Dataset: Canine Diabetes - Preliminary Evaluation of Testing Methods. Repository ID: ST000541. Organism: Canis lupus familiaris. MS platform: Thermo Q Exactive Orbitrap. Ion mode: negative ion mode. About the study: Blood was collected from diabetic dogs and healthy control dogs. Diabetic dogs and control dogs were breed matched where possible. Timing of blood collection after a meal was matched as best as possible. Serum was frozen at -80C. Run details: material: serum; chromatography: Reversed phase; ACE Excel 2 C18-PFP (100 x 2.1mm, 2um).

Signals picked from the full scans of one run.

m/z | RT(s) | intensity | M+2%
197.808 | 33 | 1.4e5 | -
195.811 | 33 | 1.2e5 | -
232.974 | 34 | 1.0e5 | -
204.979 | 34 | 9.0e4 | -
298.917 | 34 | 2.4e5 | -
132.995 | 34 | 6.3e4 | -
199.805 | 34 | 6.2e4 | -
205.840 | 34 | 6.2e4 | -
207.837 | 34 | 7.0e4 | -
92.007 | 35 | 1.7e5 | -
252.907 | 35 | 6.3e4 | -
176.962 | 35 | 3.4e5 | -
256.955 | 35 | 1.4e5 | -
208.917 | 36 | 1.6e5 | -
136.932 | 36 | 1.0e5 | -
144.945 | 36 | 6.7e4 | -
216.930 | 36 | 3.2e5 | -
290.948 | 36 | 2.7e5 | 15
434.869 | 36 | 1.6e5 | -
346.888 | 36 | 1.5e5 | -
524.863 | 36 | 1.2e5 | -
390.878 | 36 | 1.0e5 | -
130.984 | 36 | 9.7e4 | 18
176.825 | 36 | 8.8e4 | -
150.963 | 36 | 8.3e4 | -
320.886 | 36 | 8.1e4 | -
352.931 | 36 | 7.1e4 | -
302.898 | 36 | 3.3e5 | -
166.924 | 36 | 2.4e5 | -
288.936 | 36 | 1.7e5 | -
178.949 | 36 | 1.5e5 | -
294.885 | 36 | 1.0e5 | -
286.920 | 36 | 8.8e4 | -
226.927 | 36 | 7.8e4 | -
280.941 | 36 | 7.8e4 | -
148.950 | 36 | 6.3e4 | -
180.862 | 36 | 1.2e5 | -
370.886 | 36 | 1.2e5 | -
418.903 | 37 | 5.0e5 | -
132.868 | 37 | 2.9e5 | -
284.918 | 37 | 2.7e5 | -
440.887 | 37 | 2.6e5 | -
134.865 | 37 | 2.5e5 | -
372.901 | 37 | 2.3e5 | -
286.934 | 37 | 1.5e5 | -
330.924 | 37 | 1.4e5 | -
232.915 | 37 | 1.4e5 | -
328.908 | 37 | 1.3e5 | -
204.957 | 37 | 1.0e5 | -
136.863 | 37 | 9.5e4 | -
228.960 | 37 | 5.4e5 | -
308.915 | 37 | 5.1e5 | -
146.947 | 37 | 2.6e5 | -
530.881 | 37 | 1.6e5 | -
164.957 | 37 | 1.5e5 | -
352.905 | 37 | 1.4e5 | -
374.887 | 37 | 1.3e5 | -
442.870 | 37 | 1.0e5 | -
396.895 | 37 | 8.9e4 | -
574.845 | 37 | 8.8e4 | -
300.902 | 37 | 8.5e4 | -
148.944 | 37 | 8.1e4 | -
506.860 | 37 | 7.7e4 | -
642.858 | 37 | 7.0e4 | -
368.889 | 37 | 6.7e4 | -
84.990 | 37 | 5.3e5 | -
376.903 | 37 | 3.2e5 | -
226.966 | 37 | 2.4e5 | -
128.980 | 37 | 2.3e5 | -
444.891 | 37 | 2.2e5 | -
294.953 | 37 | 1.7e5 | 18
123.902 | 37 | 1.6e5 | -
178.957 | 37 | 1.6e5 | -
340.937 | 37 | 1.2e5 | -
236.916 | 37 | 1.2e5 | -
125.900 | 37 | 9.2e4 | -
184.970 | 37 | 7.9e4 | -
222.947 | 37 | 7.5e4 | -
180.924 | 37 | 6.9e4 | -
514.894 | 37 | 5.3e5 | -
358.922 | 37 | 5.0e5 | -
268.953 | 37 | 4.1e5 | -
582.884 | 37 | 3.4e5 | -
512.879 | 37 | 2.0e5 | -
716.841 | 37 | 1.2e5 | -
304.902 | 37 | 1.1e5 | -
394.890 | 37 | 9.0e4 | -
430.929 | 37 | 7.3e4 | -
850.814 | 37 | 7.1e4 | -
211.981 | 37 | 6.9e4 | -
356.905 | 37 | 6.2e4 | -
380.904 | 37 | 4.6e5 | -
114.936 | 37 | 4.1e5 | -
516.878 | 37 | 3.2e5 | -
718.854 | 37 | 2.5e5 | -
362.941 | 37 | 2.1e5 | 18
116.934 | 37 | 2.0e5 | -
786.842 | 37 | 1.9e5 | -
852.815 | 37 | 1.0e5 | -
336.941 | 37 | 9.3e4 | -
922.810 | 37 | 9.1e4 | -
651.867 | 37 | 8.8e4 | -
558.881 | 37 | 8.5e4 | -
334.924 | 38 | 4.5e5 | -
448.891 | 38 | 3.4e5 | -
652.855 | 38 | 3.0e5 | -
584.866 | 38 | 2.8e5 | -
720.844 | 38 | 2.5e5 | -
788.834 | 38 | 2.4e5 | -
446.875 | 38 | 1.9e5 | -
856.821 | 38 | 1.9e5 | -
653.867 | 38 | 1.6e5 | -
687.867 | 38 | 1.6e5 | -
292.951 | 38 | 1.5e5 | -
857.835 | 38 | 1.5e5 | -
514.862 | 38 | 1.5e5 | -
854.826 | 38 | 1.4e5 | -
424.893 | 38 | 1.3e5 | -
924.808 | 38 | 1.2e5 | -
760.850 | 38 | 1.1e5 | -
618.863 | 38 | 1.1e5 | -
619.871 | 38 | 9.3e4 | -
822.833 | 38 | 9.1e4 | -
685.858 | 38 | 8.9e4 | -
552.890 | 38 | 8.1e4 | -
616.847 | 38 | 6.4e4 | -
790.845 | 38 | 5.0e5 | -
721.859 | 38 | 2.0e5 | -
789.847 | 38 | 2.0e5 | -
688.863 | 38 | 1.7e5 | -
620.877 | 38 | 1.6e5 | -
891.829 | 38 | 1.4e5 | -
602.846 | 38 | 9.2e4 | -
445.868 | 38 | 9.1e4 | -
551.880 | 38 | 7.5e4 | -
656.378 | 38 | 6.4e4 | -
553.895 | 38 | 6.1e4 | -
244.928 | 38 | 6.1e4 | -
550.873 | 38 | 6.1e4 | -
858.833 | 38 | 3.6e5 | -
926.820 | 38 | 2.5e5 | -
402.911 | 38 | 2.2e5 | -
825.847 | 38 | 2.0e5 | -
823.844 | 38 | 1.8e5 | -
490.866 | 38 | 1.3e5 | -
724.367 | 38 | 9.4e4 | -
959.813 | 38 | 8.8e4 | -
690.373 | 38 | 7.1e4 | -
755.856 | 38 | 2.7e5 | 108
689.872 | 38 | 2.6e5 | -
621.884 | 38 | 2.0e5 | -
155.991 | 38 | 1.2e5 | -
895.846 | 38 | 1.1e5 | -
994.807 | 38 | 1.0e5 | -
582.845 | 38 | 9.7e4 | -
670.851 | 38 | 9.6e4 | -
894.336 | 38 | 7.7e4 | -
826.348 | 38 | 7.2e4 | -
926.324 | 38 | 6.2e4 | -
515.869 | 38 | 6.2e4 | -
951.495 | 38 | 6.0e4 | -
996.823 | 38 | 4.1e5 | -
725.374 | 38 | 3.5e5 | -
759.368 | 38 | 3.3e5 | -
895.343 | 38 | 2.3e5 | -
657.387 | 38 | 1.8e5 | -
970.815 | 38 | 1.3e5 | -
961.821 | 38 | 1.0e5 | -
937.323 | 38 | 8.2e4 | -
140.981 | 38 | 7.8e4 | -
962.828 | 39 | 4.1e5 | -
622.891 | 39 | 3.1e5 | -
800.849 | 39 | 3.0e5 | -
861.349 | 39 | 2.8e5 | -
691.381 | 39 | 2.6e5 | -
834.842 | 39 | 2.6e5 | -
859.838 | 39 | 2.5e5 | -
929.337 | 39 | 2.0e5 | -
876.821 | 39 | 1.7e5 | -
893.833 | 39 | 1.5e5 | -
963.329 | 39 | 1.4e5 | -
860.342 | 39 | 1.0e5 | -
792.354 | 39 | 8.9e4 | -
869.336 | 39 | 8.8e4 | -
623.393 | 39 | 8.6e4 | -
383.924 | 39 | 8.5e4 | -
630.881 | 39 | 8.4e4 | -
903.328 | 39 | 7.7e4 | -
892.827 | 39 | 7.7e4 | -
806.818 | 39 | 6.7e4 | -
738.830 | 39 | 6.5e4 | -
697.859 | 39 | 6.4e4 | -
833.832 | 39 | 6.0e4 | -
672.859 | 39 | 4.4e5 | -
793.362 | 39 | 3.8e5 | -
827.356 | 39 | 3.5e5 | -
740.846 | 39 | 3.3e5 | 16
766.853 | 39 | 3.0e5 | -
732.862 | 39 | 2.6e5 | -
698.867 | 39 | 2.4e5 | -
868.836 | 39 | 2.4e5 | -
808.835 | 39 | 2.4e5 | -
902.828 | 39 | 2.1e5 | -
944.810 | 39 | 1.4e5 | -
625.869 | 39 | 1.1e5 | -
664.876 | 39 | 1.1e5 | -
692.843 | 39 | 1.0e5 | -
767.355 | 39 | 9.9e4 | -
733.360 | 39 | 7.4e4 | -
835.341 | 39 | 7.3e4 | -
208.937 | 39 | 7.3e4 | -
796.339 | 39 | 6.9e4 | -
928.329 | 39 | 6.5e4 | -
330.906 | 39 | 6.2e4 | -
662.841 | 39 | 5.4e5 | -
400.909 | 39 | 5.3e5 | -
594.854 | 39 | 5.1e5 | -
730.829 | 39 | 4.3e5 | -
798.816 | 39 | 3.7e5 | -
866.804 | 39 | 3.7e5 | -
264.934 | 39 | 3.7e5 | -
829.831 | 39 | 3.2e5 | -
727.849 | 39 | 2.9e5 | -
795.836 | 39 | 2.8e5 | -
128.960 | 39 | 2.8e5 | -
693.855 | 39 | 2.6e5 | -
934.792 | 39 | 2.6e5 | -
761.844 | 39 | 2.5e5 | -
936.822 | 39 | 2.5e5 | -
863.825 | 39 | 2.4e5 | -
232.935 | 39 | 2.1e5 | -
897.819 | 39 | 1.7e5 | -
931.812 | 39 | 1.6e5 | -
659.862 | 39 | 1.6e5 | -
965.802 | 39 | 1.0e5 | -
801.348 | 39 | 1.0e5 | -
388.876 | 39 | 8.9e4 | -
762.344 | 39 | 8.6e4 | -
98.956 | 39 | 7.4e4 | -
932.313 | 39 | 6.5e4 | -
837.818 | 39 | 6.5e4 | -
456.864 | 39 | 6.2e4 | -
592.839 | 39 | 6.1e4 | -
719.859 | 39 | 3.8e5 | -
821.840 | 39 | 3.7e5 | -
716.843 | 39 | 3.6e5 | -
855.835 | 39 | 2.6e5 | -
889.827 | 39 | 2.5e5 | -
113.981 | 39 | 1.2e5 | -
788.347 | 39 | 8.3e4 | -
304.903 | 39 | 3.4e5 | -
236.916 | 39 | 2.9e5 | -
244.888 | 39 | 2.6e5 | -
146.947 | 40 | 4.2e5 | -
294.874 | 40 | 2.3e5 | -
154.919 | 40 | 1.4e5 | -
234.859 | 40 | 1.3e5 | -
606.742 | 40 | 5.4e5 | -
676.726 | 40 | 5.4e5 | -
426.830 | 40 | 5.0e5 | -
666.697 | 40 | 4.9e5 | -
552.777 | 40 | 4.5e5 | -
668.694 | 40 | 4.1e5 | -
494.818 | 40 | 4.1e5 | -
620.765 | 40 | 3.6e5 | -
368.871 | 40 | 3.6e5 | -
674.730 | 40 | 2.5e5 | -
726.652 | 40 | 2.2e5 | -
284.846 | 40 | 2.1e5 | -
664.701 | 40 | 1.9e5 | -
148.944 | 40 | 1.5e5 | -
164.927 | 40 | 1.5e5 | -
658.666 | 40 | 5.6e5 | -
528.726 | 40 | 4.9e5 | -
596.714 | 40 | 4.6e5 | -
656.669 | 40 | 4.5e5 | -
716.625 | 40 | 2.9e5 | -
602.702 | 40 | 2.6e5 | -
724.657 | 40 | 2.4e5 | -
660.663 | 40 | 2.2e5 | -
312.863 | 40 | 2.1e5 | -
718.621 | 40 | 2.0e5 | -
619.657 | 40 | 1.9e5 | -
714.630 | 40 | 1.9e5 | -
623.674 | 40 | 1.5e5 | -
774.582 | 40 | 1.3e5 | -
830.538 | 40 | 1.0e5 | -
592.675 | 40 | 4.6e5 | -
646.641 | 40 | 4.2e5 | -
586.686 | 40 | 3.6e5 | -
150.983 | 40 | 3.2e5 | -
534.716 | 40 | 3.1e5 | -
476.757 | 40 | 2.8e5 | -
292.852 | 40 | 2.6e5 | -
824.511 | 40 | 2.2e5 | -
704.599 | 40 | 2.2e5 | -
708.593 | 40 | 1.8e5 | -
418.799 | 40 | 1.7e5 | -
832.538 | 40 | 1.3e5 | -
618.661 | 40 | 1.3e5 | -
677.617 | 40 | 1.3e5 | -
428.782 | 40 | 1.2e5 | -
350.811 | 40 | 4.0e5 | -
408.769 | 40 | 3.9e5 | -
706.597 | 40 | 3.2e5 | -
613.643 | 40 | 2.8e5 | -
158.978 | 40 | 2.0e5 | -
667.588 | 40 | 2.0e5 | -
672.601 | 40 | 1.9e5 | -
634.599 | 40 | 1.8e5 | -
176.962 | 40 | 1.6e5 | -
701.582 | 40 | 1.6e5 | -
820.505 | 40 | 1.5e5 | -
612.644 | 40 | 1.2e5 | -
676.620 | 40 | 1.0e5 | -
641.625 | 40 | 1.0e5 | -
554.686 | 40 | 9.5e4 | -
524.687 | 41 | 5.2e5 | -
518.699 | 41 | 4.6e5 | -
636.612 | 41 | 4.4e5 | -
814.481 | 41 | 4.4e5 | -
458.697 | 41 | 3.9e5 | -
812.485 | 41 | 3.3e5 | -
600.600 | 41 | 2.2e5 | -
555.685 | 41 | 2.1e5 | -
623.564 | 41 | 2.0e5 | -
619.548 | 41 | 2.0e5 | -
668.586 | 41 | 2.0e5 | -
663.573 | 41 | 2.0e5 | -
691.552 | 41 | 1.9e5 | -
608.633 | 41 | 1.9e5 | -
800.458 | 41 | 1.8e5 | -
625.563 | 41 | 1.8e5 | -
664.565 | 41 | 1.7e5 | -
764.553 | 41 | 1.7e5 | -
756.520 | 41 | 1.6e5 | -
666.594 | 41 | 1.6e5 | -
468.725 | 41 | 1.6e5 | -
606.610 | 41 | 1.5e5 | -
545.657 | 41 | 1.4e5 | -
523.690 | 41 | 1.4e5 | -
515.678 | 41 | 1.4e5 | -
610.628 | 41 | 1.3e5 | -
652.541 | 41 | 1.3e5 | -
671.602 | 41 | 1.3e5 | -
596.581 | 41 | 1.2e5 | -
583.663 | 41 | 1.2e5 | -
640.606 | 41 | 4.5e5 | -
576.657 | 41 | 4.3e5 | -
696.569 | 41 | 4.1e5 | -
566.626 | 41 | 3.9e5 | -
103.960 | 41 | 3.5e5 | -
584.644 | 41 | 3.2e5 | -
698.566 | 41 | 3.0e5 | -
816.478 | 41 | 2.5e5 | -
603.615 | 41 | 2.5e5 | -
599.599 | 41 | 2.3e5 | -
822.512 | 41 | 2.3e5 | -
746.494 | 41 | 2.2e5 | -
507.647 | 41 | 2.2e5 | -
342.779 | 41 | 2.0e5 | -
517.676 | 41 | 2.0e5 | -
607.631 | 41 | 1.9e5 | -
594.583 | 41 | 1.8e5 | -
700.567 | 41 | 1.8e5 | -
595.584 | 41 | 1.6e5 | -
635.592 | 41 | 1.5e5 | -
541.641 | 41 | 1.4e5 | -
697.564 | 41 | 1.3e5 | -
872.435 | 41 | 1.3e5 | -
487.698 | 41 | 1.2e5 | -
547.654 | 41 | 1.2e5 | -
693.547 | 41 | 1.2e5 | -
483.682 | 41 | 1.1e5 | -
803.448 | 41 | 1.1e5 | -
741.478 | 41 | 9.7e4 | -
802.459 | 41 | 5.0e5 | -
468.680 | 41 | 4.9e5 | -
686.539 | 41 | 4.2e5 | 107
626.583 | 41 | 3.3e5 | -
412.718 | 41 | 3.3e5 | -
516.654 | 41 | 2.9e5 | -
580.560 | 41 | 2.8e5 | -
624.559 | 41 | 2.3e5 | -
658.559 | 41 | 2.2e5 | -
694.575 | 41 | 2.2e5 | -
609.629 | 41 | 2.0e5 | -
830.455 | 41 | 2.0e5 | -
657.559 | 41 | 1.9e5 | -
653.542 | 41 | 1.9e5 | -
662.570 | 41 | 1.7e5 | -
659.556 | 41 | 1.6e5 | -
615.641 | 41 | 1.5e5 | -
546.655 | 41 | 1.5e5 | -
651.547 | 41 | 1.4e5 | -
681.523 | 41 | 1.4e5 | -
702.513 | 41 | 1.3e5 | -
662.525 | 41 | 1.2e5 | -
704.505 | 41 | 1.2e5 | -
864.406 | 41 | 1.2e5 | -
